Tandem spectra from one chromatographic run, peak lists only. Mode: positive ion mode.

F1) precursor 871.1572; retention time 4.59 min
344.1815;100 227.1022;49 583.3227;45 653.3627;36 453.2444;26 226.1190;24 199.1066;22 340.1602;21 455.2622;20 342.1806;18 229.1173;18 326.1687;14 345.1848;14 454.2351;14 197.1310;13 584.3261;13 537.3032;13 245.1259;11

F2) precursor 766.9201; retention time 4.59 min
409.2076;100 344.1814;75 508.2751;74 169.1336;68 583.3228;62 381.2115;42 310.1404;41 227.1022;39 584.3235;31 455.2635;30 229.1160;30 342.1799;27 345.1857;26 607.3389;25 296.1938;22 480.2827;21 682.3900;21 120.0795;20

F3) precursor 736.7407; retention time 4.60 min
200.1388;100 120.0800;27 474.7401;26 155.1181;22 126.0533;21 245.1238;19 211.1439;18 475.2448;17 183.1114;17 620.3403;16 537.3034;16 368.2046;15 183.1507;15 228.1345;15 409.2458;15 312.1859;15 169.1338;14 102.0538;14

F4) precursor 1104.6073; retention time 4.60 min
344.1817;100 990.5435;85 991.0499;82 200.1386;67 991.5449;58 818.9568;39 345.1826;36 227.1044;33 228.1335;33 583.3215;33 199.1059;30 325.1887;29 247.1264;29 865.4664;28 1104.6099;27 926.4998;27 308.1953;24 948.4849;24

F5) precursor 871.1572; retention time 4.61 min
344.1811;100 227.1024;49 583.3231;47 653.3609;38 453.2429;27 342.1781;24 226.1175;24 345.1844;23 584.3259;21 472.2867;21 340.1596;21 199.1086;17 455.2629;17 229.1202;16 639.3469;14 635.3499;14 834.4766;12 555.3257;12

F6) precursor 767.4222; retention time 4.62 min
344.1796;100 409.2068;79 508.2792;60 310.1400;57 169.1340;50 381.2096;49 583.3218;47 342.1815;42 217.1328;38 509.2761;35 215.1387;34 245.1278;34 584.3273;33 227.1045;32 170.1355;32 382.2142;31 197.1331;27 585.3274;27

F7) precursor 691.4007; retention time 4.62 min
342.1778;100 199.1103;61 227.1028;57 245.1296;51 344.1848;44 583.3207;43 391.2316;31 110.0723;30 292.1614;27 120.0804;26 555.3282;26 584.3232;26 181.0959;24 209.0955;24 98.0579;24 116.0694;24 454.2231;23 217.1349;23

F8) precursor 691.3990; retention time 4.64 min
344.1790;100 227.0995;79 583.3180;78 584.3209;63 245.1140;62 211.1409;60 217.1321;56 455.2575;52 199.1076;49 215.1365;46 200.1128;42 183.1477;37 342.1797;37 416.7415;37 229.1150;33 339.2232;31 120.0778;30 247.1315;29

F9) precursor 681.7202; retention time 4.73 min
327.1451;100 129.1026;90 157.1338;73 173.1269;57 355.1394;50 243.1337;50 333.1918;49 201.0850;45 201.1245;44 314.1682;43 185.1276;39 268.1648;38 183.1523;38 326.2102;36 84.0802;30 571.3394;26 229.1537;25 452.1950;24

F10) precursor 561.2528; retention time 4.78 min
561.2495;100 441.2136;65 525.2526;43 394.1948;42 129.0999;39 322.1416;31 464.2150;29 499.2258;29 183.1473;28 213.1649;28 475.7180;27 476.2171;27 540.2588;27 463.6991;25 385.6909;24 501.1925;23 131.0593;22 383.6597;22

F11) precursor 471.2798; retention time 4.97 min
269.1837;100 312.1898;69 223.1819;32 326.2052;30 313.1935;26 254.0975;25 199.1050;20 263.0808;19 110.0965;19 167.1139;17 195.1147;17 213.1253;15 172.0961;15 270.1810;15 363.1421;14 331.2187;14 318.1862;13 155.1402;13

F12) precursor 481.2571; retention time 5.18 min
481.2594;100 268.1125;16 254.0946;14 205.0536;11 333.0970;10 285.1582;9 342.6663;8 273.1659;8 292.3562;8 303.1078;8 293.1012;8 172.0969;8 185.1307;8 186.1181;8 114.0545;8 177.1268;8 264.1380;8 267.1359;8

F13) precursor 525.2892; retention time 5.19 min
525.2875;100 193.1290;12 161.0209;10 331.2128;8 70.0665;8 85.0684;8 103.0583;8 343.1853;8 354.1194;8 233.1928;8 328.2174;8 304.1962;8 112.9406;8 370.1956;8 206.9280;7 435.0369;7 142.0490;7 120.0826;7

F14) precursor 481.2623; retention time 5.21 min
481.2608;100 172.0956;11 263.1374;10 91.9911;9 251.0648;9 181.1092;9 269.0289;9 325.1311;9 415.2173;8 437.4570;8 153.0233;8 156.0950;8 225.1942;8 270.1321;8 354.3775;8 196.0850;8 238.8638;8 312.2434;8

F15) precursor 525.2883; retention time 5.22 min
525.2874;100 172.1034;19 199.1111;14 364.1469;13 354.9053;12 409.0110;12 397.1070;11 214.9681;10 281.2076;10 174.0958;10 213.9667;10 327.1090;10 304.1198;10 368.9306;10 414.1001;9 130.0637;9 101.0612;9 492.7244;9

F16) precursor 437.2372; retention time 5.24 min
437.2341;100 130.0872;16 172.0968;16 183.1454;13 87.0452;12 158.9241;11 91.0517;11 123.1163;11 232.9440;10 110.0712;10 229.1490;10 145.0139;10 203.0263;10 143.1100;10 268.0974;10 309.0391;10 129.1015;9 168.1044;9

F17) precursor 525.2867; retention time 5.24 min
525.2858;100 254.0985;11 172.0972;11 110.0691;9 259.7146;8 362.2529;8 159.0795;8 447.5174;8 193.0572;8 217.1361;7 86.0632;7 204.8857;7 120.0831;7 425.0488;7 77.0023;7 268.9410;7 314.8799;7 86.1074;7

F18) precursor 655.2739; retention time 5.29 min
655.2727;100 174.1394;10 301.1148;10 347.9779;10 526.3088;10 120.0869;9 235.1143;9 374.7029;9 456.2131;8 562.2914;8 307.1396;8 393.7155;8 421.2499;8 521.0186;8 391.0773;8 423.2228;8 633.3602;8 183.1480;8

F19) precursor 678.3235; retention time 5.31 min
325.1313;100 183.1480;64 211.1440;58 353.1224;53 116.0722;40 326.1343;37 450.1931;31 354.1310;22 311.2115;21 327.2097;21 258.0513;19 229.1526;19 120.0782;17 228.1420;15 259.0542;15 415.1282;14 448.1693;14 121.0670;14

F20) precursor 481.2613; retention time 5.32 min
481.2600;100 129.1011;12 161.1017;10 155.0990;8 381.6805;8 383.1070;8 479.2497;7 188.0686;7 290.0461;7 396.2914;7 413.3642;7 403.0988;7 189.0430;7 253.0846;7 193.0901;7 102.0518;7 299.0626;7 80.9520;7

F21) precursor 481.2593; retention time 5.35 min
481.2604;100 188.0733;16 161.0961;13 159.0887;12 86.0981;11 95.0862;10 361.2507;10 333.1693;10 338.1952;9 367.1914;9 136.0811;8 308.1122;8 337.1104;8 139.0959;8 241.1270;8 285.1395;8 438.2554;8 184.8061;8

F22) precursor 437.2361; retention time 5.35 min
437.2361;100 252.1272;11 370.1838;11 215.0700;11 352.2103;11 256.9604;10 130.0830;10 111.0682;9 93.0714;9 183.0215;9 185.0927;9 260.1342;9 183.1506;9 262.1451;9 295.8775;9 323.0876;9 124.1085;9 189.1550;9

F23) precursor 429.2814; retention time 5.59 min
429.2813;100 387.2324;25 103.0582;11 213.1445;10 144.0604;10 404.2009;9 146.1651;9 188.1067;9 244.0869;9 111.0870;8 307.0733;8 172.0952;8 260.9588;8 389.1729;8 133.0621;8 325.1381;8 159.1121;8 227.0975;8

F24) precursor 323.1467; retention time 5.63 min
323.1471;100 260.0116;56 308.0312;51 278.0216;36 290.0224;32 248.0153;16 245.9952;14 151.0502;10 289.1069;10 244.1740;10 110.0717;9 164.0135;9 251.1253;9 219.0353;9 280.0621;8 186.0042;8 227.8989;8 116.0683;8

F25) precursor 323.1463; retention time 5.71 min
323.1459;100 278.0222;48 260.0106;35 251.1255;34 290.0211;31 200.9723;22 227.9880;21 260.9942;19 308.0306;18 207.0995;15 246.9963;12 125.0604;12 179.1051;12 267.0958;11 86.0595;11 248.0161;11 84.9584;10 95.9858;10

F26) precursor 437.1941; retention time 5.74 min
437.1940;100 172.0950;41 303.1501;31 197.1387;25 359.9676;24 205.0366;22 227.9861;22 303.1120;22 285.1582;21 207.1368;21 233.0685;21 304.1373;21 396.7154;20 97.0620;20 237.0761;20 215.0906;20 263.0150;20 211.1037;20

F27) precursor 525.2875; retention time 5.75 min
525.2874;100 186.1111;14 111.0913;9 288.0490;9 144.9086;8 238.1026;8 279.1316;8 211.1065;8 243.1316;8 280.1388;8 129.1074;8 172.1048;8 311.1521;8 90.9739;7 239.0728;7 297.0791;7 500.2364;7 254.1020;7

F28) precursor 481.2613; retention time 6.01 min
481.2622;100 254.0995;20 172.0993;19 186.1100;11 249.1124;11 281.1343;10 475.2767;9 335.2263;9 258.0291;9 134.9843;9 187.0315;8 287.0242;8 183.0963;8 401.9623;8 158.0955;8 350.2027;8 228.0250;8 256.0373;8

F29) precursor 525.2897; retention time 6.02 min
525.2871;100 172.0970;11 329.1589;11 112.0992;7 321.7707;7 273.1462;7 339.0697;7 87.0656;7 396.0580;7 301.1667;7 246.0818;7 155.0018;6 362.0826;6 470.1723;6 130.0877;6 144.9948;6 251.1184;6 277.3410;6

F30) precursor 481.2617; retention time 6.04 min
481.2625;100 254.0991;22 135.0836;13 87.0415;10 360.1555;10 286.9568;9 225.0750;9 153.0872;9 266.0150;9 162.0061;8 198.1222;8 172.0950;8 186.1164;8 285.1147;8 105.0683;8 220.8661;8 316.2570;8 389.8005;8

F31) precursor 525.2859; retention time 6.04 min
525.2886;100 354.0408;12 94.0713;9 288.9739;8 262.0937;8 249.1102;8 254.0968;8 213.1098;7 382.1739;7 523.2834;7 270.9887;7 446.3028;7 281.1410;7 349.1989;7 355.0963;7 360.0957;7 87.0452;7 317.1519;7

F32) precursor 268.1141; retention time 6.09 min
186.2202;100 97.9668;75 166.8649;61 123.0919;54 166.0820;52 184.1473;51 184.0853;45 135.1158;44 152.9666;43 266.1284;43 177.0155;40 78.9189;39 201.8524;39 216.0535;39 172.1036;39 180.0807;39 227.0773;39 152.0608;38

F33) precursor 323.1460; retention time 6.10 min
185.0707;100 280.1433;63 167.0614;55 213.0655;36 278.0208;29 260.0130;27 308.0346;26 290.0214;17 195.0573;17 212.0796;14 245.9938;13 227.9823;12 230.0006;12 248.0108;9 200.9440;8 109.0682;7 253.0783;7 140.0517;7

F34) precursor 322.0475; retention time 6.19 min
308.0313;100 278.0196;40 290.0211;36 260.0098;36 215.0348;26 245.9912;21 197.9768;19 322.0491;18 179.0154;17 92.0235;14 163.0680;13 84.9621;12 116.0159;11 256.1296;11 140.0024;11 214.9186;11 280.0556;10 316.0768;10

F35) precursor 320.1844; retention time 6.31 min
308.0316;100 260.0092;43 290.0201;37 248.0135;36 278.0226;28 245.9963;20 317.1476;18 299.1574;16 101.0602;15 163.9678;14 159.0469;14 295.9084;14 259.1159;14 127.0534;13 207.0807;13 135.0813;13 156.0752;13 206.0140;13

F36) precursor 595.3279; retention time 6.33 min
335.1517;100 353.1638;63 317.1413;49 539.2639;27 595.3286;22 336.1558;21 318.1506;12 158.0857;10 323.1575;10 354.1704;10 279.0968;8 283.0675;7 369.0453;7 320.0161;7 362.2031;7 352.9231;6 483.6945;6 493.2454;6

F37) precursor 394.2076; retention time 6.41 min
394.2096;100 120.0095;99 180.0675;54 118.9650;40 88.0402;38 189.0595;38 164.1486;37 162.0133;37 335.1555;35 136.1067;35 181.0291;33 136.9752;33 119.9607;32 252.2411;32 145.0762;31 338.0018;31 277.0531;30 180.0172;30

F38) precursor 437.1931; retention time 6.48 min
437.1927;100 301.1665;25 332.2195;23 105.0678;19 282.8700;19 164.9670;18 129.0779;17 172.0974;17 185.9293;16 225.1524;16 355.1262;16 231.1362;16 313.2346;16 295.1087;15 119.0002;15 130.1189;15 333.0860;15 296.0211;14

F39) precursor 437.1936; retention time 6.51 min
129.0690;100 351.1764;83 249.1409;73 154.9547;72 380.1791;72 295.1874;71 156.0827;66 313.3051;65 247.0966;63 329.0894;63 299.0913;61 395.1645;61 260.1184;60 194.0336;59 126.0583;57 173.0761;57 175.1192;57 193.0268;56

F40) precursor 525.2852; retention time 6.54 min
525.2878;100 172.0973;11 242.0417;9 441.1255;8 254.0897;8 209.0177;8 203.0291;7 228.8452;7 485.2388;7 273.1429;6 321.2574;6 179.0766;6 423.1043;6 229.0588;6 322.1702;6 248.1191;6 297.1656;6 155.0116;6

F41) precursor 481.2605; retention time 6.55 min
481.2594;100 172.0954;12 254.0970;10 257.0962;8 192.0724;8 196.0516;6 164.9314;6 165.0897;6 267.0568;6 233.1260;6 376.9381;6 352.0501;6 357.8248;6 90.9739;6 158.0857;6 252.1210;6 321.9633;6 346.9923;6

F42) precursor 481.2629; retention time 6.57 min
481.2602;100 479.2038;19 353.2037;12 172.0997;10 122.0709;9 158.0823;9 479.2635;8 433.1068;8 85.9378;8 142.0514;8 107.0845;8 404.2133;8 465.1602;7 140.0691;7 145.0475;7 243.2091;7 311.1802;7 86.0964;7

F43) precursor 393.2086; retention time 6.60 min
393.2092;100 149.0233;17 319.1980;15 88.0738;14 349.2141;13 181.1040;12 286.0485;12 179.0261;12 125.0560;12 188.0933;12 252.0644;12 333.1262;11 295.1773;11 319.1590;11 311.1813;11 96.9954;11 288.9133;11 165.0744;11

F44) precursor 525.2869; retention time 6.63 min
525.2870;100 172.0928;9 173.0995;9 333.1949;8 158.0776;7 387.7784;7 236.9903;6 131.0502;6 199.0214;6 308.0356;6 121.1042;6 254.0949;6 324.8766;6 133.0824;6 249.1574;6 305.2127;6 139.0865;6 215.0439;6

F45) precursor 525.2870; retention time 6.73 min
525.2877;100 140.0692;11 254.1051;9 172.0968;9 184.0718;8 498.9918;8 134.0665;8 239.1340;8 171.9167;7 345.1992;6 101.0601;6 273.0441;6 297.0034;6 327.0909;6 211.0890;6 334.0297;6 283.1240;6 228.0458;6

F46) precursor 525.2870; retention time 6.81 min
525.2895;100 466.3093;10 172.0982;10 186.1027;10 519.8121;10 182.0869;9 350.1614;9 278.1060;9 361.2318;9 458.1467;9 204.0839;8 257.0750;8 286.9600;8 294.1669;8 138.0499;8 331.0610;8 131.9825;8 292.8898;8

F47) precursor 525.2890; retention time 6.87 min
525.2870;100 172.0940;14 309.1546;7 181.0208;7 441.1394;7 307.1707;7 214.9183;7 430.8792;7 240.0894;6 197.1216;6 272.1480;6 143.0099;6 144.0626;6 139.0419;6 328.6744;6 347.2215;5 437.8099;5 289.2112;5

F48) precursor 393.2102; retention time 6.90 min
393.2073;100 149.0203;34 169.9986;20 327.1850;19 84.9601;17 120.9797;14 204.1094;14 151.9945;14 139.0606;13 140.0681;13 357.3658;13 305.1707;13 199.1109;13 242.9979;13 193.0873;13 297.1712;13 329.0717;13 188.0875;12

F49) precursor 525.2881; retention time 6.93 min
525.2855;100 172.0959;18 173.1151;7 511.2954;7 396.0498;7 369.1519;7 193.1191;7 353.2055;7 272.9193;7 130.0939;6 147.1183;6 341.0966;6 417.2366;6 215.0146;6 223.2207;6 404.9565;6 268.9538;6 293.0293;6

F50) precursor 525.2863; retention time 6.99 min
525.2873;100 172.0983;10 265.1663;9 523.2290;8 198.9765;8 389.1339;8 115.1184;8 459.1304;8 164.0340;8 129.1051;7 305.2023;7 343.0710;7 136.0580;7 110.1025;7 449.2219;7 325.2494;7 405.4049;7 356.6938;7

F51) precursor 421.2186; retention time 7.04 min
421.2175;100 349.1969;12 357.2494;9 322.1092;9 313.2281;9 140.9918;8 359.1925;8 185.0466;8 152.9371;8 181.1037;8 93.0668;7 86.9598;7 257.1355;7 132.9892;7 255.0803;7 250.1017;7 125.9578;7 161.0131;7

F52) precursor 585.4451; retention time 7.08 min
144.0656;100 322.2374;57 352.2453;28 583.2968;26 126.0536;25 304.2232;18 370.2573;18 96.0425;17 323.2393;15 99.0420;12 449.2512;11 311.2356;11 585.4441;10 263.8859;10 369.2676;10 557.2261;9 105.0759;9 122.0628;9

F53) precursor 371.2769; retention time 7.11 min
371.2781;100 369.2957;16 329.2085;10 369.2197;9 271.0880;8 325.3320;8 116.0288;8 136.0487;8 101.0622;7 195.0510;7 215.1110;7 116.9664;7 329.2446;7 158.9993;7 169.9807;7 245.1037;7 291.2662;7 219.1149;7

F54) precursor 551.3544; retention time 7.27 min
551.3535;100 327.2284;26 265.2520;14 375.3073;10 402.2332;10 469.2975;9 548.0488;9 341.2289;9 495.2293;9 355.0663;9 155.1750;9 194.0749;9 327.2852;9 442.1091;9 177.1082;9 233.9066;9 277.1787;8 186.0989;8

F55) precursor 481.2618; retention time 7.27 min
481.2609;100 172.0974;11 212.0847;7 254.0954;6 162.1124;6 142.0869;6 194.8066;5 397.1386;5 386.6557;5 258.9398;5 210.1083;5 271.8467;5 331.1986;5 345.2355;5 461.7621;5 157.1074;5 343.2183;5 479.7328;5

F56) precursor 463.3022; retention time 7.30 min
463.3033;100 377.1934;16 240.0786;15 120.0825;13 378.1970;11 355.0759;10 337.1631;10 112.0507;9 212.0894;8 172.0958;8 176.0753;8 233.0894;8 276.1239;8 306.1405;8 407.1997;8 249.1564;7 399.1272;7 243.1189;7

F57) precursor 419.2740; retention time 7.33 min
419.2740;100 293.1356;22 297.0535;12 159.0392;11 149.0243;11 149.1311;10 136.1112;10 139.1122;10 154.0009;10 279.0880;10 136.0717;9 121.9565;9 417.2311;9 184.9709;9 212.9616;9 271.0852;9 286.8757;9 188.9227;9

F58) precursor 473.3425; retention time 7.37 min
473.3432;100 346.2485;12 345.2396;9 345.1841;8 249.1175;8 173.1340;8 116.0780;8 374.2299;8 396.0818;7 319.0594;7 160.9780;7 173.0525;7 416.2672;7 156.0777;7 227.0445;6 247.1494;6 174.1368;6 254.1039;6

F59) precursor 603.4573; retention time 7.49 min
144.0660;100 301.1413;30 343.2159;28 126.0547;25 327.2305;25 322.2400;24 310.2366;21 109.0247;19 323.2308;18 145.0696;17 158.0807;16 86.0576;16 371.2573;15 449.9681;14 111.1144;14 125.0960;13 198.1939;13 319.2228;13

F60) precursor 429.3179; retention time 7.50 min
429.3182;100 311.2933;7 102.0639;6 212.0087;6 284.0986;6 297.0587;6 213.0926;5 193.0214;5 166.9261;5 189.0050;5 247.0965;5 215.0849;5 114.0907;5 369.2654;5 248.0911;5 373.1881;5 155.0142;5 354.3441;5

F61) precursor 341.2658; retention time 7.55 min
341.2645;100 151.1480;12 152.8807;11 285.6887;11 284.3330;9 159.8425;9 153.1290;9 227.0295;8 232.0801;8 166.8849;8 269.0322;8 163.0707;8 229.0287;8 257.9301;8 231.0033;8 270.2072;8 206.1366;7 211.9275;7

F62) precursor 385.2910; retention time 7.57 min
385.2905;100 172.1020;17 109.0641;16 107.0854;14 259.0583;14 130.0880;13 158.1057;13 164.0340;12 355.2125;12 366.0688;12 119.0870;12 135.1205;11 127.0736;11 327.3464;11 303.1812;11 129.0689;10 295.2044;10 287.1353;10

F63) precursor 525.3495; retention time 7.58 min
525.3505;100 523.2548;7 172.0945;6 487.1586;6 253.0846;5 186.1110;5 139.1311;5 255.1568;5 271.1559;5 328.2497;5 226.1528;5 327.2026;5 361.1905;5 495.8179;5 117.0223;5 370.1917;5 283.0908;5 249.1110;4

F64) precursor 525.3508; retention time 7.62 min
525.3475;100 172.0966;22 301.1353;10 362.1961;9 331.2186;9 297.2572;9 469.5302;8 150.0356;8 99.0658;8 203.1141;8 240.0918;8 389.2555;8 411.6969;8 410.0691;7 198.9737;7 89.9473;7 311.7659;7 506.3367;7

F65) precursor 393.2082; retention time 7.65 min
393.2098;100 177.0580;18 137.8445;13 287.1521;12 327.2330;12 202.1237;12 210.0133;11 149.0244;11 173.0107;10 366.1905;10 93.0676;10 301.0528;10 185.0049;10 321.1790;10 371.1848;10 109.8836;10 195.9458;10 262.0422;10

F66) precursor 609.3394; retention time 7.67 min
609.3362;100 91.0688;21 327.2295;18 90.9834;15 479.7114;13 270.8383;13 333.2350;13 353.1065;12 607.4085;12 54.9986;12 482.2791;12 240.0789;11 310.8401;11 160.9074;11 267.0602;11 471.0909;11 239.2265;11 299.0524;11

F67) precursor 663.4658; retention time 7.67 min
663.4667;100 173.0918;17 570.3950;16 357.1371;15 373.2389;15 523.4583;15 562.0278;14 240.0820;14 268.1234;14 377.1490;14 509.1273;14 130.0850;13 280.0490;13 315.1869;13 321.2433;13 611.0883;13 220.9578;13 298.1319;13

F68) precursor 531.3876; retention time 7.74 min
531.3849;100 172.0984;7 186.1154;3 514.0234;3 165.0208;3 97.0639;3 85.0996;3 177.0078;3 264.1575;3 356.9517;3 135.0952;2 258.8217;2 332.9448;2 346.2079;2 343.2197;2 142.9413;2 515.0560;2 489.2714;2

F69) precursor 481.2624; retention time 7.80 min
481.2609;100 343.2223;11 254.1022;10 237.1312;6 434.3570;6 479.3130;6 187.0261;6 325.2029;6 354.7894;6 131.0503;6 142.9412;6 173.0735;6 211.9189;6 479.2429;6 199.0074;6 208.0533;6 461.4352;5 207.0224;5

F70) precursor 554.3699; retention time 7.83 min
554.3721;100 186.1159;6 447.2941;6 272.1451;5 301.1356;5 254.0912;5 321.2111;5 482.2614;5 82.9440;4 483.0432;4 173.1336;4 290.1334;4 387.2306;4 415.0108;4 184.0450;4 244.1367;4 350.9358;4 135.0880;4

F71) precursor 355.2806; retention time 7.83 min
355.2820;100 113.0758;25 111.0452;17 161.0637;17 143.0149;14 153.0528;14 101.0462;13 76.9029;13 229.1159;12 98.1026;12 115.9645;12 131.0798;12 186.9580;12 310.3460;11 165.1586;11 218.0715;11 135.1182;10 162.9893;10

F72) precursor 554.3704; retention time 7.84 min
554.3688;100 552.3455;9 172.1023;9 429.2845;9 302.0815;7 447.2938;7 187.1200;7 551.5186;6 552.3092;6 140.0706;6 119.0849;6 418.2283;6 148.0022;5 141.9543;5 418.8668;5 173.0980;5 242.8433;5 382.3449;5

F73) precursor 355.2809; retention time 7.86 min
355.2795;100 314.9857;15 223.9759;13 117.0717;13 336.2280;13 123.1207;13 165.0936;13 137.0964;12 96.0872;12 122.0555;12 124.0864;12 113.0399;12 148.1183;12 214.8749;11 353.2233;11 148.0892;11 193.1484;11 291.1712;11

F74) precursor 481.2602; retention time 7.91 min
481.2606;100 172.0933;12 84.0740;8 177.1242;8 416.2308;8 224.0682;8 381.1799;7 463.4475;7 136.0719;6 181.9852;6 255.1063;6 163.1467;6 252.1338;6 343.2283;6 265.0952;6 342.1477;6 393.2032;6 273.1430;6

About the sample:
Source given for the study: environmental samples
MS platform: maXis
Study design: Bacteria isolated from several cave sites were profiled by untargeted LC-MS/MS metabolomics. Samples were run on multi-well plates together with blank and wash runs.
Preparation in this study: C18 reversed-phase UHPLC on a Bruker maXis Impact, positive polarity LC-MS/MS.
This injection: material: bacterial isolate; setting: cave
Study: Cave Bacteria Metabolic Profiling
